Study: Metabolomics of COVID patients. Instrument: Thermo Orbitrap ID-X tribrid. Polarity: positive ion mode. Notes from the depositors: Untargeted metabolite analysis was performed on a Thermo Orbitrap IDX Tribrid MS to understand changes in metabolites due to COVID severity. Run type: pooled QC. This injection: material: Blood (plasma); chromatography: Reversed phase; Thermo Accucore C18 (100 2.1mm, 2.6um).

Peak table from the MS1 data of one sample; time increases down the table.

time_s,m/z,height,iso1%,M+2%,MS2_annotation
5,117.9350,2.4e6,-,-,
7,107.9507,2.3e6,-,-,
9,118.9428,2.4e6,-,-,
10,84.9599,9.4e6,-,-,
10,117.9350,2.5e6,-,-,
13,84.9600,8.9e6,-,-,
16,107.9507,2.3e6,-,-,
17,84.9600,9.4e6,-,-,
20,135.9455,7.6e6,-,-,
20,107.9507,2.5e6,-,-,
20,117.9350,2.5e6,-,-,
21,84.9600,9.4e6,-,-,
27,135.9455,7.7e6,-,-,
27,107.9506,2.4e6,-,-,
27,145.9298,2.4e6,-,-,
27,84.9599,9.6e6,-,-,
28,107.9506,2.4e6,-,-,
32,84.9600,9.2e6,-,-,
32,135.9455,7.8e6,-,-,
32,118.9428,2.8e6,-,-,
33,107.9507,2.4e6,-,-,
34,84.9599,9.3e6,-,-,
36,118.9428,2.4e6,-,-,
39,117.9350,2.5e6,-,-,
40,84.9600,9.3e6,-,-,
40,107.9507,2.5e6,-,-,
41,145.9298,2.3e6,-,-,
41,84.9600,1.1e7,-,-,
42,86.9929,4.4e6,-,-,
42,130.9654,5.8e6,-,-,
43,130.9653,2.4e7,1,1,
43,102.9704,2.0e7,1,1,
43,68.9824,1.5e7,1,12,
43,114.9878,1.2e7,11,13,
43,132.9983,5.6e6,14,17,
43,99.9353,2.3e6,-,-,
44,84.9599,1.8e8,1,1,
44,86.9929,6.1e7,1,15,
44,105.0035,1.4e7,1,13,
44,87.9937,8.2e6,5,1,
44,216.9507,5.4e6,2,14,
44,88.9528,5.0e6,-,-,
44,117.9459,4.6e6,-,-,
44,144.9922,2.3e6,-,-,
44,86.9929,4.6e7,1,19,
44,102.9705,1.6e7,1,1,
44,198.9402,7.9e6,2,11,
44,148.9758,3.9e6,-,-,
44,200.9732,3.2e6,23,24,
44,118.9428,3.0e6,-,-,
45,130.9654,1.9e7,2,1,
45,68.9824,1.2e7,1,17,
45,214.9179,1.0e7,3,1,
46,102.9705,1.4e7,-,-,
47,84.9599,5.5e7,-,-,
47,86.9929,1.4e7,-,-,
47,220.9347,3.2e6,3,-,
48,288.9222,5.4e6,4,2,
48,272.9447,2.2e6,9,12,
48,304.8961,2.0e6,6,8,
48,122.9246,2.8e6,-,-,
48,174.9381,2.4e6,-,-,
49,226.9516,3.7e7,3,1,
49,242.9255,1.9e7,3,7,
49,90.9769,9.6e6,1,-,
49,158.9641,8.3e6,1,1,
49,430.9138,4.3e6,6,2,
49,258.8995,4.0e6,2,11,
49,362.9264,3.8e6,6,2,
49,378.9003,2.8e6,6,6,
49,446.8877,2.6e6,5,6,
50,80.9481,2.3e6,-,-,
50,90.9769,9.5e6,-,-,
50,112.8959,7.2e6,-,-,
50,122.9247,2.9e6,-,-,
51,216.9229,1.3e7,2,32,
51,232.8968,1.0e7,3,40,
51,248.8707,3.2e6,2,40,
53,80.9481,5.4e6,-,-,
53,98.9191,2.6e6,-,-,
53,112.8959,9.6e6,-,-,
53,96.9220,7.6e6,-,-,
54,114.8930,2.6e6,-,-,
54,82.9452,2.0e6,-,-,
56,219.0268,2.1e7,6,6,
56,83.0219,7.9e6,-,-,
56,96.9220,6.9e6,-,-,
56,156.0422,7.0e6,-,-,
56,225.0347,4.5e6,5,-,
56,118.0864,4.2e6,-,-,
56,191.0404,4.1e6,5,-,
56,104.9925,2.4e6,-,-,
56,185.0421,2.2e6,9,-,
57,203.0528,1.3e8,7,1,
57,140.0683,1.4e7,5,-,
57,83.0218,9.7e6,-,-,
57,115.0368,5.8e6,3,-,
57,184.0945,5.0e6,-,-,
57,80.9481,3.3e6,-,-,
57,261.0485,2.6e6,6,6,
57,144.9922,2.0e6,-,-,
58,104.1072,4.8e7,5,-,
58,130.0500,8.4e6,3,-,
58,147.0765,6.2e6,4,-,Glutamine; C5H10N2O3 [M+H]+
58,129.0660,5.3e6,4,-,
58,383.1161,4.8e6,12,3,
58,245.0746,4.1e6,9,-,
58,175.1191,3.9e6,6,-,
58,169.0585,3.0e6,5,-,
58,162.1126,4.9e7,6,-,
58,148.0605,2.1e6,5,-,
59,114.0664,5.0e7,4,-,
59,104.1072,3.8e7,6,-,
59,76.0759,7.9e6,4,-,
59,136.0483,5.2e6,3,21,
59,151.1442,4.2e6,5,-,
59,105.1105,2.6e6,-,-,
59,114.0664,5.6e7,4,2,
59,187.0578,2.4e6,7,-,
61,118.0864,6.3e7,0,-,
61,116.0708,5.4e7,0,-,
61,114.0664,5.0e7,-,-,
61,132.0769,2.2e7,3,1,
61,193.1548,1.3e7,8,-,
61,119.0897,3.5e6,6,-,
62,70.0654,3.5e6,8,-,
62,117.0741,2.8e6,7,-,
63,118.0864,6.1e7,-,-,
63,116.0708,5.4e7,0,-,
63,130.0865,4.0e6,-,-,
64,98.9844,7.8e6,-,-,
64,217.0821,4.1e6,7,-,
65,130.0864,5.8e6,5,-,
65,138.0551,3.0e6,5,-,
65,203.1504,2.1e6,7,-,
66,146.1176,1.3e7,7,-,
66,205.1184,2.3e6,8,-,
66,98.9844,9.2e6,-,-,
67,72.0810,9.8e6,8,-,
68,72.0811,1.3e7,6,-,
68,144.1020,8.0e7,0,-,
69,72.0810,1.9e7,4,-,
69,145.1053,5.9e6,3,-,
69,315.0802,3.6e6,-,-,
69,114.0664,3.5e6,-,-,
70,287.1969,1.1e7,12,1,
70,72.0811,2.0e7,-,-,
70,98.9845,8.9e6,-,-,
71,72.0810,1.9e7,6,-,
73,98.9844,1.2e7,-,-,
73,130.0864,3.2e6,-,-,C6H12NO2+
74,72.0811,1.3e7,-,-,
74,95.0164,2.4e6,2,4,
74,130.0864,1.2e7,-,-,C6H12NO2+
74,79.0215,5.2e6,-,-,
75,249.1083,3.6e6,8,2,
75,186.1126,3.0e6,8,-,
75,205.1185,2.2e6,9,-,
76,79.0215,2.4e7,-,-,
76,98.9844,1.2e7,-,-,
77,130.0864,1.7e7,6,-,
77,79.0215,4.2e7,0,5,
77,86.0967,3.9e6,6,-,
77,84.0810,3.0e6,6,-,
78,346.0094,4.5e6,-,-,
78,102.0916,3.6e6,5,-,
78,116.0708,2.1e6,-,-,
78,79.0215,4.0e7,0,6,
78,192.1595,1.8e7,9,1,
79,79.0215,4.2e7,2,5,
79,150.0584,2.6e7,5,4,
79,133.0320,1.2e7,4,4,
79,104.0531,3.3e6,4,5,
79,185.0306,2.1e6,5,-,
80,160.1333,8.0e6,7,-,C8H18NO2+
80,280.1394,3.5e6,11,-,
80,177.0871,2.7e6,-,-,
81,133.0320,1.0e7,5,4,
81,79.0215,3.1e7,-,-,
82,204.1232,1.3e8,10,1,
82,116.0708,2.0e6,-,-,
83,118.0864,2.1e6,-,-,
83,79.0215,2.0e7,-,-,
85,245.0769,5.1e6,8,-,
85,98.9845,6.4e6,-,-,
87,116.0708,2.8e6,-,-,
90,123.0554,5.7e6,6,-,
90,142.0863,2.7e6,8,-,
90,79.0215,7.5e6,-,-,
91,158.1176,2.2e6,8,-,
91,130.0500,2.5e6,-,-,
92,102.1279,2.4e7,1,-,
93,205.1184,4.3e6,8,-,
94,102.1279,6.5e7,0,-,
95,103.1312,4.5e6,3,-,
95,130.0501,2.4e7,-,-,
95,189.0870,2.9e6,-,-,
96,102.1279,6.3e7,0,-,
96,84.0447,5.0e6,-,-,
97,84.9599,2.9e6,-,-,
97,130.0500,2.8e7,5,1,
98,235.0926,6.2e7,9,-,
98,177.0871,1.0e7,-,-,
98,84.0446,5.5e6,4,-,
98,98.9844,2.7e6,-,-,
99,130.0500,2.7e7,5,1,
100,248.1493,2.9e6,11,-,C11H22NO5+
101,229.1548,2.4e7,11,1,
101,84.9599,3.1e6,-,-,
101,215.0164,2.0e6,-,-,
102,102.1279,3.4e7,-,-,
102,132.1020,1.8e7,-,-,
102,86.0966,1.5e7,-,-,
102,348.0704,6.5e6,10,-,
102,169.0357,5.4e6,-,-,
103,185.0306,2.7e6,-,-,
103,84.9600,2.6e6,-,-,
103,86.0966,4.2e7,-,-,
104,86.0967,5.9e7,-,-,
104,84.0447,3.2e6,-,-,
105,185.0306,4.6e6,8,-,
106,132.1020,1.3e8,-,-,
106,137.0459,6.4e7,3,-,
106,86.0967,9.7e7,0,-,
106,169.0358,6.4e7,5,1,
106,69.0701,4.3e6,5,-,
106,142.0248,2.0e6,-,-,
107,137.0459,1.2e8,-,-,
107,86.0967,9.5e7,0,-,
109,137.0459,1.3e8,5,-,
110,86.0966,1.1e8,6,-,
110,87.1000,6.8e6,-,-,
110,268.1407,5.2e6,10,-,
111,133.1054,1.4e7,-,-,
112,133.1053,1.5e7,5,-,
112,132.1021,2.2e8,0,-,C6H14NO2+
113,86.0967,1.2e8,0,-,
114,132.1021,1.4e8,-,-,C6H14NO2+
114,86.0967,8.7e7,-,-,
118,248.1494,3.3e6,11,-,
119,87.0443,4.8e6,4,-,
119,247.0490,2.9e6,8,-,
119,98.9844,2.5e6,-,-,
122,189.0071,3.7e6,-,-,
122,98.9844,2.2e6,-,-,
123,102.1279,8.3e6,-,-,
123,84.9600,2.9e6,-,-,
126,136.0758,2.6e7,-,-,
126,84.9600,3.7e6,-,-,
127,147.0441,1.0e7,9,-,
127,95.0494,2.8e6,-,-,
127,136.0759,5.2e7,7,-,
127,119.0493,8.4e6,8,-,
128,182.0812,2.5e8,10,-,
128,165.0548,8.0e7,8,1,
128,123.0442,1.5e7,7,-,
128,91.0545,3.2e6,9,-,
129,136.0758,5.3e7,7,-,
131,153.0407,7.5e6,4,-,
131,147.0474,4.3e6,7,4,
132,86.0966,2.8e6,-,-,
134,189.0071,6.6e6,5,-,
134,84.9599,3.7e6,-,-,
134,202.1187,2.6e6,9,-,
135,113.0347,5.9e6,4,3,
136,205.1184,7.1e6,7,-,
136,204.1343,2.2e6,8,-,
137,102.1279,6.5e6,-,-,
138,218.1388,2.9e7,10,-,
139,294.1548,9.5e6,12,1,
143,84.9599,5.7e6,-,-,
144,221.0921,2.4e6,11,-,C11H13N2O3+
146,132.1020,3.7e6,-,-,
146,162.0584,3.0e6,-,-,
147,276.1444,4.9e6,11,-,
148,102.1279,4.7e6,-,-,
150,245.1608,2.7e6,10,-,
150,222.0795,2.0e6,9,6,
151,241.1547,2.0e6,-,-,
152,86.0603,3.2e6,-,-,C4H8NO+
153,249.0540,8.4e6,8,4,
155,245.0703,4.0e6,8,5,
156,84.9599,6.0e6,-,-,
157,262.1649,3.4e6,14,-,
158,84.9599,6.4e6,-,-,
159,229.1548,1.9e7,11,1,
159,84.9599,6.3e6,-,-,
163,102.1279,2.1e6,-,-,
164,84.9599,6.8e6,-,-,
165,259.0496,2.1e6,8,5,C8H11N4O4S+
166,153.0659,9.4e6,-,-,
166,346.0093,4.7e6,-,-,
168,173.0785,4.6e6,6,-,
169,153.0659,2.0e7,7,-,
172,209.0922,2.7e7,9,1,
172,192.0655,9.8e6,12,1,
172,94.0653,2.3e6,6,-,
174,84.9600,6.6e6,-,-,
175,212.0919,3.9e6,10,-,
177,137.0459,1.9e7,5,-,
177,188.0666,1.8e7,6,2,
177,269.0882,2.9e6,11,-,
178,203.0228,2.2e6,5,-,
180,166.0863,1.0e8,4,-,
180,120.0809,6.5e7,-,-,
180,120.0810,1.2e8,-,-,
180,131.0492,3.4e6,-,-,C9H7O+
181,166.0863,3.8e8,-,-,
182,120.0809,3.3e8,9,-,
182,149.0597,4.8e6,10,-,
182,247.1290,2.3e6,12,-,
182,167.0895,5.7e7,4,-,
182,103.0544,2.1e7,8,-,
182,107.0493,3.4e6,6,-,
183,166.0863,5.5e8,9,-,
183,131.0493,1.1e7,9,-,C9H7O+
183,95.0493,2.1e6,-,-,
183,120.0810,3.2e8,0,-,
183,121.0844,2.8e7,3,-,
185,120.0809,3.3e8,0,-,
185,121.0841,2.3e7,-,-,
185,159.0764,2.9e6,7,-,
185,103.0544,2.0e7,-,-,
186,367.1498,2.2e6,16,-,
187,183.1128,2.6e6,9,-,
188,103.0544,5.2e6,-,-,
191,84.9599,7.0e6,-,-,
191,189.0870,4.4e6,-,-,C7H13N2O4+
193,84.9600,5.9e6,-,-,
193,100.0759,1.1e7,12,-,
194,189.0870,4.4e6,-,-,C7H13N2O4+
194,152.0706,3.2e7,8,-,
194,100.0759,2.8e7,4,-,
195,328.1028,4.5e6,14,-,
197,100.0759,3.1e7,6,-,
197,290.1601,3.6e6,13,-,
198,100.0760,2.5e7,-,-,
200,100.0759,2.9e7,-,-,
200,232.1544,1.5e7,10,1,
200,84.9599,7.2e6,-,-,
200,328.1391,4.2e6,15,-,
201,84.9599,7.1e6,-,-,
204,100.0759,1.3e8,0,-,
205,100.0759,1.5e8,0,-,
205,122.0577,3.6e6,6,-,
206,100.0759,1.9e8,6,-,
206,122.0578,4.8e6,-,-,
207,100.0759,2.1e8,5,-,
208,100.0759,1.8e8,0,-,
208,189.0870,3.4e6,-,-,C7H13N2O4+
209,100.0759,1.6e8,0,-,
211,100.0759,1.1e8,-,-,
211,84.9599,6.5e6,-,-,
212,240.1019,2.4e6,13,-,C15H14NO2+
215,189.0870,5.0e6,-,-,C7H13N2O4+
215,315.0800,4.4e6,10,-,
217,100.0759,2.9e7,6,-,
217,196.0968,2.4e6,9,-,
218,172.0718,6.3e7,6,1,
218,100.0759,2.6e7,-,-,
219,128.0456,2.9e6,4,-,
219,170.1177,2.4e6,8,-,
220,194.1176,2.2e6,9,-,C11H16NO2+
220,271.0749,8.0e6,10,4,
221,84.9599,7.7e6,-,-,
224,100.0759,1.6e7,-,-,
224,84.9599,8.2e6,-,-,
224,116.9861,2.2e6,-,-,
225,187.0713,2.8e6,-,-,
227,220.1181,2.2e6,9,-,pantothenic acid; C9H17NO5 [M+H]+
228,100.0759,1.1e7,-,-,
228,116.9861,2.2e6,-,-,
228,84.9600,7.3e6,-,-,
229,241.0698,9.6e7,20,-,
229,242.0677,8.9e6,20,-,
229,481.1322,5.7e6,19,9,C19H25N6O5S2+
230,217.1048,1.2e7,8,1,
230,195.1227,5.8e6,8,-,
231,231.0841,3.6e6,7,14,
233,203.0228,6.1e6,-,-,
234,100.0759,7.4e6,-,-,
234,219.1341,5.2e6,8,-,
236,173.0922,3.9e6,7,-,
237,152.0706,5.9e7,-,-,
238,84.9599,7.9e6,-,-,
239,152.0706,5.9e7,9,-,
244,116.9861,2.7e6,-,-,
245,241.0697,5.7e6,21,-,
247,116.9861,2.5e6,-,-,
249,187.0714,3.5e6,7,-,
249,182.0812,2.8e6,9,-,
251,84.9600,8.6e6,-,-,
251,102.0552,2.0e6,-,-,
253,84.9599,8.8e6,-,-,
253,185.1285,2.1e6,-,-,
254,100.0759,2.9e6,-,-,
256,172.1333,1.3e8,10,-,
256,185.1285,1.0e7,9,-,
256,154.1227,9.1e6,9,-,
256,356.2544,5.6e6,17,2,C18H34N3O4+
